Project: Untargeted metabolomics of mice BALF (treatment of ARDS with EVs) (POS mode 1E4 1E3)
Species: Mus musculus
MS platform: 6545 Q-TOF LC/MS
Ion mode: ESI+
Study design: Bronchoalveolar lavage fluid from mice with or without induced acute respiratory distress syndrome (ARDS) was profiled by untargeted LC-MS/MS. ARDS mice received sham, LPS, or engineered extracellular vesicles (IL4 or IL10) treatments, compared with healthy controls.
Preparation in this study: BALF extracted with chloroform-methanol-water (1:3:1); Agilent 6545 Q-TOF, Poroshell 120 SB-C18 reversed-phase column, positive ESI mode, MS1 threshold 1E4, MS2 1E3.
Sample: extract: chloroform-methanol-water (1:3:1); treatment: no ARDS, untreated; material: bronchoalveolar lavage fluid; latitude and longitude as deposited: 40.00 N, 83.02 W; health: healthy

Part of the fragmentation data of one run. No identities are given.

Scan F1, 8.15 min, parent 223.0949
strong (>30%): 84.9608 161.0153 172.9362 190.9442
medium (5-30%): 62.0379 122.9676 128.9406 130.9559 161.0318 172.9703 174.9401 177.8799 186.9665 191.9359

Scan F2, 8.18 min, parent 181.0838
strong (>30%): 84.9593 116.9316 134.9416
medium (5-30%): 68.9821 72.9870 95.0871 116.9771 121.0065 132.9542 135.9652 150.9656 153.9502 163.0106 181.0809

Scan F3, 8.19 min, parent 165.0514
strong (>30%): 84.9599 88.9130 88.9688 100.9314 103.0141 117.0296 132.9043 146.9363 147.0452
medium (5-30%): 105.0175 118.9798 119.0145 127.9149 146.9601

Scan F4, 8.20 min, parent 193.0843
strong (>30%): 193.0835
medium (5-30%): 129.0015 161.0180 174.9723 174.9977 183.9229
weak (<5%): 84.9567 146.9781 160.9732 161.0363 165.0480 175.0254 175.0405 190.8575

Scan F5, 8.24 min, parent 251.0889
strong (>30%): 251.0901
medium (5-30%): 101.0609 193.9022 204.9971 216.9184 218.9741 232.9412 234.8871 241.9048 241.9509
weak (<5%): 218.9316 232.9596 236.9916 243.9009

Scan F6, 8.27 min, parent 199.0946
strong (>30%): 84.9584 120.9540 124.9411 136.9840 150.9645 166.9584 180.9740
medium (5-30%): 85.0238 111.0442 124.9551 134.9423 135.0204 138.9637 199.0946

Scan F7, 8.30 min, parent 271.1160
strong (>30%): 116.9310 160.9356 191.9390 195.0350 197.0779 197.9035 206.9009 206.9375 207.0744 220.9636 224.9091 252.9064
medium (5-30%): 82.9438 196.9085

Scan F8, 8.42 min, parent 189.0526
strong (>30%): 84.9596 85.0127 86.9540 108.0781 112.9882 114.9185 126.9636 129.0131 140.9764 144.9291 156.9629 160.0994 160.9297 161.9292

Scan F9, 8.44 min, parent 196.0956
strong (>30%): 196.0966
medium (5-30%): 85.9457 147.9660 163.9810 179.9439 180.9446
weak (<5%): 131.9697 164.0065 164.0272 174.2037

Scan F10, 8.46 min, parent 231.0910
strong (>30%): 84.9593
medium (5-30%): 102.9703 111.1182 115.0059 166.9551 167.0765 180.8769 180.9729 187.9157 190.8967 195.0668 198.9393 213.0779 231.0905

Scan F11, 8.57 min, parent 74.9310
strong (>30%): 74.9314
medium (5-30%): 74.0987 74.9833 75.0015 75.0438
weak (<5%): 75.0907 75.2684

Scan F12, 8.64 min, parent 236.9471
strong (>30%): 204.8869 204.9602 236.9475
medium (5-30%): 134.9405 175.0042 182.9618 202.1987 205.0014 205.0661 218.1918 218.9332 218.9753 218.9959 223.0059

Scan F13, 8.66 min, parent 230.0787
strong (>30%): 58.9578 131.0841 150.9554 154.9484 166.0681 178.9186 197.8826
medium (5-30%): 84.9597 131.1307 149.0911 193.9952 198.1548 202.0146 210.9299

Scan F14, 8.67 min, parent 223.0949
strong (>30%): 172.9330 172.9592 190.9426
medium (5-30%): 58.9595 84.9604 122.9721 128.9620 144.9578 146.9563 158.9817 160.9150 164.9604 190.0162 190.9033

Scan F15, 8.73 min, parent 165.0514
strong (>30%): 84.9594 86.9522 88.9689 100.9306 103.0138 117.0295 132.9013
medium (5-30%): 68.9833 89.9485 102.9690 104.9938 133.0239 147.0037 147.0392

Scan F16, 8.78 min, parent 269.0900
strong (>30%): 84.9113 84.9599 107.0844 130.8869 204.8887 204.9999 214.9400 216.9385 218.9350 222.9179 222.9351 250.9131 269.0880
medium (5-30%): 147.0025

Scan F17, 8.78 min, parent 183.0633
strong (>30%): 103.0136 108.9601 118.9201 119.0081 124.9662 129.9303 133.0233 136.9323 151.0321
medium (5-30%): 132.9022 135.9050 150.9334 150.9873 151.0161

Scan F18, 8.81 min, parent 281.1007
strong (>30%): 198.9296 212.9474 216.9389 230.9578 244.9706 281.1007
medium (5-30%): 74.9288 84.9570 125.0963 173.0869 193.0851 218.9807 227.8762 230.9075

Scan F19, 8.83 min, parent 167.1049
strong (>30%): 74.9296 88.9586 104.9510 105.0123 134.9431 135.0212 136.9832
medium (5-30%): 74.9945 84.9587 107.0269 116.9308 120.9537 121.0068 132.9930

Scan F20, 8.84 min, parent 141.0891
strong (>30%): 108.9536 141.0890
medium (5-30%): 76.9274 84.9594 109.0235
weak (<5%): 96.9637 109.0530 127.0348

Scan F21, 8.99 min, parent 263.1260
strong (>30%): 84.9593 212.9461 263.1257
medium (5-30%): 133.1004 174.8969 175.8979 179.9226 182.8948 182.9337 196.9154 198.9394 205.0822 231.0643 244.9734

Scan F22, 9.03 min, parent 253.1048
strong (>30%): 84.9601 111.0436 164.0739 166.9200 172.9341 174.9565 188.9114 193.0884 206.9950 207.0666 216.9390 217.1246 220.9160 221.0279

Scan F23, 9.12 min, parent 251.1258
strong (>30%): 84.9588 111.0055 160.9762 163.1070 189.9669 200.9265 200.9652 202.9373 204.9890 205.9041 214.9390 218.9937 232.9500 251.1231

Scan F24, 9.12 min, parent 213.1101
strong (>30%): 84.9589 138.9145 150.9637 153.0209 163.0163 177.0327 181.0119 181.0831 195.0332
medium (5-30%): 71.0483 137.0413 139.0083 149.0035 194.9015

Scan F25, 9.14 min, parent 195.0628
strong (>30%): 195.0630
medium (5-30%): 84.9595 130.9477 130.9647 146.9744 148.9564 162.9533 162.9928 171.9329 177.0307 177.0463 186.0017 189.0571
weak (<5%): 176.9619

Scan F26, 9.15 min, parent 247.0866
strong (>30%): 84.9604 129.0233 173.0494 247.0856
medium (5-30%): 101.0601 140.9195 155.0021 170.9279 170.9436 182.9469 192.9819 192.9941 196.9849 208.8637

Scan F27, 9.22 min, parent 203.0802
strong (>30%): 122.9685 152.9794
medium (5-30%): 84.9566 115.0072 134.9430 136.9842 138.9652 140.9200 152.9075 157.0919 158.9458 160.1086 166.9965 170.9886

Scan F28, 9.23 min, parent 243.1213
strong (>30%): 84.9598 160.9530 192.9350 192.9509 197.0506 211.0301 243.1222
medium (5-30%): 56.9630 114.0944 136.9323 166.9385 174.9653 190.9415 224.9032

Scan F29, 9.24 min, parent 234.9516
strong (>30%): 131.0864 170.9374 190.9435 216.9390
medium (5-30%): 76.9286 84.9597 100.9896 116.9279 155.1135 176.9075 180.9228 182.1538 184.9972 218.8819

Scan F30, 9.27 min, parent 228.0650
strong (>30%): 55.0525 76.9301 84.9601 124.9947 150.9158 165.9353 167.9226 168.9205 177.9810 196.9842 210.0018
medium (5-30%): 150.9625 177.9617 184.1750

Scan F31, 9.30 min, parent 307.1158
strong (>30%): 307.1148
medium (5-30%): 86.0973 105.0346 123.0399 159.0076 177.0541 201.0800 201.8882 228.9266 240.8845 242.9701 256.9571 256.9741 257.0158

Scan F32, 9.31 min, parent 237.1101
strong (>30%): 84.9607 172.9374 190.9432 192.9382 218.9397
medium (5-30%): 130.0666 160.9918 177.1099 178.9903 191.1084 193.0191 204.9813 216.9394 223.0794

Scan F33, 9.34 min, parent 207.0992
strong (>30%): 84.9606 113.9703 134.9652 142.9642 142.9852 156.9536 157.0274 160.9931 166.9137 170.9333 174.9805 176.9678 188.9045 207.0960

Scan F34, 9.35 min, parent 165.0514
strong (>30%): 56.9423 86.9523 87.0195 88.9130 88.9696 100.9321 103.0140 117.0303
medium (5-30%): 68.9819 89.0184 102.9434 116.9943 133.0242 147.0050

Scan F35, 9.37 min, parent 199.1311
strong (>30%): 199.1307
medium (5-30%): 84.9593 120.9250 120.9516 120.9909 135.0176 136.9821 146.9369 148.9275 150.9636 153.0378 166.9565 180.9514 180.9736

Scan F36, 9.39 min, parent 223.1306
strong (>30%): 74.9320 84.9588 95.0881 103.0549 128.9695 140.9792 158.9627 158.9758 163.0180 172.9341 172.9532 190.9052 195.9186 204.9832

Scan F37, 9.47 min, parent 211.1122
strong (>30%): 134.9612 192.9926 193.0113 211.1106
medium (5-30%): 84.9945 147.0107 160.9895 180.9883 192.9322
weak (<5%): 147.0402 147.0697 167.1133

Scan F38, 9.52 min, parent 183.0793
strong (>30%): 56.9655 136.9313
medium (5-30%): 69.0345 80.9898 96.9963 102.9606 103.0139 107.0850 109.0829 133.0250 150.9525 150.9955 160.9402 164.9677

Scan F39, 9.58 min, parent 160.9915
strong (>30%): 117.0021
medium (5-30%): 52.9380 56.9399 56.9628 68.9814 84.9577 85.0134 86.9541 97.0045 104.9939 129.0037 160.9910
weak (<5%): 95.8756 116.9288

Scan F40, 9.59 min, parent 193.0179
strong (>30%): 160.9917 193.0168
medium (5-30%): 105.0338 116.9989 128.9854 160.9538 176.9809

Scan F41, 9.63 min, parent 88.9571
strong (>30%): 60.9875
medium (5-30%): 57.0690 59.0487 78.9947
weak (<5%): 59.0044

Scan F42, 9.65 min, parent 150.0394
strong (>30%): 116.9868 117.9712 117.9889 150.0392
medium (5-30%): 84.9581 85.9611 87.9581 103.9527 117.9367 118.9845 119.9880 121.9527 132.0290 143.0128

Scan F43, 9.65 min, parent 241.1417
strong (>30%): 112.9898 134.9607 176.9882 177.0898 190.9445 190.9631 197.9116 205.9549 209.0800 209.1147
medium (5-30%): 84.9595 132.9783 148.9627 167.8591

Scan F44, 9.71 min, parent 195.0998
strong (>30%): 84.9602 147.0217
medium (5-30%): 59.0708 60.9583 74.9319 98.9857 105.0654 113.0572 114.9956 130.9489 133.0033 148.9595 164.9940 173.1006

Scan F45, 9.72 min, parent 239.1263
strong (>30%): 79.0543 84.9589 110.0948 160.9410 160.9897 162.8941 170.9343 174.8916 174.9300 178.9899 188.9317 201.0054 220.9266 220.9994

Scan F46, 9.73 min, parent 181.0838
strong (>30%): 84.9604 93.0127
medium (5-30%): 116.9315 116.9769 121.0071 130.9901 134.9393 135.0243 144.9369 144.9629 146.9186 150.9646 162.9368 163.0210

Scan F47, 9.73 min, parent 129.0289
strong (>30%): 97.0040
medium (5-30%): 56.9416 56.9657 68.9823 70.9802 79.0101 83.0092 84.9591 92.9991 100.9322 100.9525 115.0120
weak (<5%): 72.9351 118.9629

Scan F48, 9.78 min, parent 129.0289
strong (>30%): 97.0036
medium (5-30%): 68.9809 76.9976 84.9599 109.0249
weak (<5%): 56.9440 72.9361 79.0132 95.0112 118.9447

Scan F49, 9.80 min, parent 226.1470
strong (>30%): 226.1479
medium (5-30%): 184.1003 191.9119 194.8587 194.9342 208.0611 208.9366
weak (<5%): 144.9339 176.9542 180.0471 193.9989 209.0805 210.1260 211.1192

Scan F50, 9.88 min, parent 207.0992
strong (>30%): 68.9815 84.9580 100.9916 107.0092 128.9556 156.9715 156.9979 162.9487 170.9378 172.9431 174.9871 184.9902 207.1014
medium (5-30%): 155.9711

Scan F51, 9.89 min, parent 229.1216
strong (>30%): 153.0607 166.9399 178.9933 229.1246
medium (5-30%): 84.9933 134.9056 153.0922 167.1049 179.1053 192.9949 196.9136 197.0859 210.9173 210.9998

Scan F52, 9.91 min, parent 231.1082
strong (>30%): 69.0203 84.9611 97.0478 139.0613 141.0770 166.9595 185.0992 231.1090
medium (5-30%): 51.0038 93.0682 129.0375 144.9312 156.8890 181.0131

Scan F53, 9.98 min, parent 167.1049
strong (>30%): 58.9447 68.9821 84.9607 102.9428 104.9465 105.0099 120.9533 135.0211 137.0348
medium (5-30%): 87.0162 88.9527 98.9765 107.0845 123.0428

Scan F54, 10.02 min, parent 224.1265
strong (>30%): 224.1280
medium (5-30%): 169.0513 180.9131 192.0478 192.9072 192.9373 205.9484
weak (<5%): 147.9572 173.9581 189.1288 192.0061 206.0228 206.0804 207.9650

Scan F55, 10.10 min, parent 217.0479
strong (>30%): 217.0481
medium (5-30%): 185.0068 199.0230
weak (<5%): 107.0837 118.9792 153.0156 166.9565 181.0116 184.9361 199.0015 199.1990 200.9197 201.0012 201.9473

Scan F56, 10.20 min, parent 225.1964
strong (>30%): 55.0533 93.0660 109.0615 155.1176 162.9798 181.9434 192.9401 225.1974
medium (5-30%): 84.9602 125.0942 160.9282 169.9232 170.9346 190.9103

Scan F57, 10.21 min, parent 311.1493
strong (>30%): 311.1449
medium (5-30%): 261.0428 278.9755
weak (<5%): 174.9863 265.0060 278.9367 279.1216 279.8439 292.9279 292.9656 292.9944 293.0261 293.0691 294.9644

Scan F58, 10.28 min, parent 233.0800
strong (>30%): 84.9574 233.0794
medium (5-30%): 69.0714 129.0008 131.0385 136.9323 142.9777 149.0403 159.0629 170.9932 197.0206 200.9692 201.0390 214.9885

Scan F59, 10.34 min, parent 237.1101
strong (>30%): 56.9639 141.1103 160.8997 172.9328 175.1089 177.0918 179.0666 181.0486 187.0043 188.9092 190.9385 192.9408 218.9377 219.1619

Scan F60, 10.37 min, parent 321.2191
strong (>30%): 55.0548 100.1121 110.0605 155.1102 199.1778 209.1638 210.1495 261.8385 272.8618 284.8773 287.1833 295.7027 304.2133 306.2116

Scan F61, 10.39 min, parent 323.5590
strong (>30%): 137.0559 203.0032 240.9184 263.0396 273.0244 290.9243 291.0443 291.9333 292.0044 293.1891 304.9365 304.9790 306.0641 317.2221

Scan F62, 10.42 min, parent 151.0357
strong (>30%): 84.9601 88.9985 103.0145 119.0119 133.0250
medium (5-30%): 86.9593 88.9793 93.0112 102.9651 106.9902 116.9310 121.0099 134.9374 135.0118

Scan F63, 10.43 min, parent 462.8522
strong (>30%): 100.1138 209.1615 210.1477 227.1751 245.1849 276.7311 285.2322 343.3071 389.8096 390.3131
medium (5-30%): 110.0606 246.1916 282.1988 453.3441

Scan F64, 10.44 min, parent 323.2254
strong (>30%): 323.2229
medium (5-30%): 311.8193
weak (<5%): 207.1337 276.9164 284.8593 290.9256 290.9843 292.1474 304.9215 304.9792 305.0576 305.0787 305.9929 311.8661

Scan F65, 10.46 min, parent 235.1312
strong (>30%): 172.9925 187.1863 216.9406 218.1547 235.1311
medium (5-30%): 119.0843 122.0791 170.9091 170.9344 184.9179 186.9670 189.0429 190.9442 202.9849

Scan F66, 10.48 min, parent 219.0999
strong (>30%): 72.0887 84.9602 104.9056 141.9558 142.9819 144.9342 154.9755 168.9944 181.9101 186.9594
medium (5-30%): 85.0099 88.9515 124.9675 184.9175

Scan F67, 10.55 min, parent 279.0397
strong (>30%): 70.9811 84.9590 120.9630 211.0818 214.9417 228.8814 236.8488 279.0388
medium (5-30%): 83.0845 139.0353 155.1043 226.9770 235.9109 258.8862

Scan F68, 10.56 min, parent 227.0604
strong (>30%): 84.9585 153.0229 176.9592 209.0475 227.0582
medium (5-30%): 93.0718 121.0364 133.0311 153.9431 179.0389 194.8570 194.9380 208.9206 209.1147

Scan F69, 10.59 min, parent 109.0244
strong (>30%): 109.0248
medium (5-30%): 59.0059 76.9281 77.0092 79.0136 99.9829 101.0067
weak (<5%): 67.0520 76.9958 79.1121 80.0718 89.0169 95.0106 100.0529

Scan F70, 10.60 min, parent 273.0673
strong (>30%): 227.0589 273.0667
medium (5-30%): 229.0764 240.9361 254.9697 255.0195 256.9053 259.1899
weak (<5%): 228.0612 228.8565 236.9171 237.1418 240.8811 255.0582

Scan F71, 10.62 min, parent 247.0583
strong (>30%): 84.9596 108.0811 140.9159 170.9278 182.9793 196.9872 210.8674
medium (5-30%): 110.0689 141.0311 158.9275 178.9796 186.9039 201.0819 225.1506

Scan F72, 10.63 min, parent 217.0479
strong (>30%): 185.0067 217.0467
medium (5-30%): 166.9667 175.9467 184.8851 184.9896 185.0276 198.1467 198.9341 198.9884 199.0072 199.1463 200.9351 201.0082

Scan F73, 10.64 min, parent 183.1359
strong (>30%): 95.0063 95.0836 118.9223 118.9725 123.0790 124.9611 132.9026 133.0252 134.9495 150.9949 154.9712 164.9604 165.0446 183.1334

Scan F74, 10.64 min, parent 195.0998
strong (>30%): 84.9594
medium (5-30%): 105.0327 114.9265 118.9464 130.9493 144.9572 145.9047 147.0201 152.9330 153.8933 162.9401 177.0140 177.0331 195.1016

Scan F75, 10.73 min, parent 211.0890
strong (>30%): 68.9844 76.9969 80.9977 93.0681 126.9846 134.9702 151.0763 160.9768 166.9447 178.9574 193.0434
medium (5-30%): 88.9514 175.0415 192.9651

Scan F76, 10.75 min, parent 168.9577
strong (>30%): 136.9317 151.0351 168.9562
medium (5-30%): 58.9609 71.0458 76.9263 101.0278 118.9232 133.0233 137.0193 152.9158 159.9246
weak (<5%): 119.0865 123.1210

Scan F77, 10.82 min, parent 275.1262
strong (>30%): 56.9646 57.0678 140.9165 153.0199 170.9309 193.0507 196.9412 199.9134 212.9687 224.9358 224.9681 225.0152 229.1576 275.1235

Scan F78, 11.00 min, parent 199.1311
strong (>30%): 61.0407 84.9588 88.9528 100.0783 106.9696 111.0102 137.0361 150.9627 150.9981 154.9232 199.1310
medium (5-30%): 145.9453 148.9478 167.0097

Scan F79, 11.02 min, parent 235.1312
strong (>30%): 58.0621 84.9590 88.9531 127.0075 170.9389 171.0881 189.0402 192.9395 198.9670 216.9415 235.1349
medium (5-30%): 98.9734 158.9946 159.9568

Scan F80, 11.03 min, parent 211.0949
strong (>30%): 80.9454 84.9586 93.0685 125.0617 148.9356 161.1300 162.9784 169.1226 174.9670 178.9576 178.9892 192.9324 197.0411 211.0934

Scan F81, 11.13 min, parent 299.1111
strong (>30%): 299.1092
medium (5-30%): 193.1246 234.9719 237.1121 254.0255 271.0726
weak (<5%): 100.9915 189.1630 210.1456 231.1033 237.1400

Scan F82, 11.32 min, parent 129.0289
strong (>30%): 129.0303
medium (5-30%): 84.9605 97.0048 100.9325 109.0240
weak (<5%): 68.9830 69.0679 85.0112 101.0062 101.1207 123.0669

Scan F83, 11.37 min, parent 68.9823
strong (>30%): 68.9518

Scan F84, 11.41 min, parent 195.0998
strong (>30%): 58.9607 73.0022 84.9596 106.9646
medium (5-30%): 80.9476 116.9767 118.9470 125.0589 130.9716 136.0452 151.0244 162.9525 176.9826 177.0296

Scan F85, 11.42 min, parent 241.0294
strong (>30%): 151.0242 151.0977 158.9753 164.9442 176.9540 178.9361 222.9138
medium (5-30%): 79.0511 98.9762 148.0058 164.8925 190.9386 205.0662 205.2575

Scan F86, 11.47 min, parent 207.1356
strong (>30%): 84.9589 113.0270 207.1348
medium (5-30%): 94.0043 128.9824 147.0392 156.9693 158.9016 162.8945 174.9948 175.0073 188.9656 189.0182 189.1322

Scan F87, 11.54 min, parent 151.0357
strong (>30%): 151.0359
medium (5-30%): 86.9586 90.9761 100.9533 103.0160 109.0657 117.9937 118.9852 132.9813 133.0253
weak (<5%): 88.9783 119.0080 122.9513 133.1030

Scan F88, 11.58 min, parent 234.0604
strong (>30%): 93.0568
medium (5-30%): 66.0454 118.0855 137.0943 164.0179 170.0139 183.9624 183.9798 186.1890 202.0066 215.9430
weak (<5%): 172.9537

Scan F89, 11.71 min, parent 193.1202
strong (>30%): 193.1201
medium (5-30%): 160.9740 183.9176
weak (<5%): 132.9083 142.9755 146.9770 160.9399 161.0158 168.9334 175.1081 184.9175

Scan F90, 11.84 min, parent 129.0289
strong (>30%): 68.9828 97.0050
medium (5-30%): 55.0526 56.9417 72.9398 73.0281 79.0110 83.0066 84.9594 94.9867 100.9339 107.0072 109.0250 115.0151

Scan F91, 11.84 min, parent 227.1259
strong (>30%): 84.9589 148.9554 227.1259
medium (5-30%): 69.0685 74.9310 109.0637 118.9499 162.9455 164.9454 164.9751 176.9521 194.8582 194.9341 198.8144
